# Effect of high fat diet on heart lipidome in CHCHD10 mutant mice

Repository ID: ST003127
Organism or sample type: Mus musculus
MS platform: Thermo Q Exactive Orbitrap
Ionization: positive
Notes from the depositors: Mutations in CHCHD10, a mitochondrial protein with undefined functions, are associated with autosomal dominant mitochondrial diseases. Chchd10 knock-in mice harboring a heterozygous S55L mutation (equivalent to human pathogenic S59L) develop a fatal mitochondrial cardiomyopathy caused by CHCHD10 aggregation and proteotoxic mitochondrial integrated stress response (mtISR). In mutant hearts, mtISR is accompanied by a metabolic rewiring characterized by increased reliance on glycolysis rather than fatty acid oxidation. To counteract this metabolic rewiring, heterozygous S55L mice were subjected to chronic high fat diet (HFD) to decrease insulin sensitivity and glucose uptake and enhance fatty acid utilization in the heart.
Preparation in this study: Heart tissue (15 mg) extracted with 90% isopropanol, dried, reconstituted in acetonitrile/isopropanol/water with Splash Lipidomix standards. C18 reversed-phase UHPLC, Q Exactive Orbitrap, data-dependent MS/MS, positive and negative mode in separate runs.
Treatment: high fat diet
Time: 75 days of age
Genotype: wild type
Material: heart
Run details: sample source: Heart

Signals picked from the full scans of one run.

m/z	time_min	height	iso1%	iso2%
718.6494	25.13	9.4e5	-	-
532.4114	25.13	8.5e5	-	-
994.8780	25.13	6.3e5	-	-
338.3414	25.13	5.3e5	-	-
736.0617	25.13	3.9e5	-	-
563.5394	25.15	4.4e6	48	-
845.7947	25.15	1.2e6	53	-
1028.9568	25.15	1.1e6	71	-
996.8912	25.15	9.3e5	71	-
989.8496	25.15	9.2e5	-	-
664.4570	25.15	8.8e5	-	-
893.7941	25.15	8.3e5	66	-
819.7793	25.15	7.5e5	-	-
871.8114	25.15	6.7e5	51	-
995.8382	25.15	4.8e5	77	-
946.9165	25.15	4.0e5	82	-
659.5968	25.15	3.0e5	-	-
990.8836	25.17	4.6e6	94	-
963.8331	25.17	3.1e6	-	-
841.7610	25.17	9.6e5	83	-
599.5027	25.17	9.2e5	-	-
834.6000	25.17	7.4e5	53	-
812.6553	25.17	6.2e5	-	-
1017.9033	25.17	5.9e5	-	-
979.8038	25.17	5.4e5	-	-
1022.9100	25.17	5.2e5	42	-
788.6159	25.17	3.8e5	-	-
814.6644	25.17	3.6e5	-	-
371.3156	25.19	3.9e6	-	-
1002.9412	25.19	3.2e6	71	-
953.7916	25.19	1.9e6	75	28
1043.9754	25.19	1.4e6	31	-
1042.9710	25.19	1.3e6	-	-
591.5701	25.19	1.1e6	49	-
565.5551	25.19	8.4e5	-	-
820.7817	25.19	7.2e5	-	-
792.5529	25.19	6.3e5	-	-
1016.9555	25.21	4.6e6	76	27
633.5811	25.21	2.2e6	42	-
537.5233	25.21	1.7e6	45	-
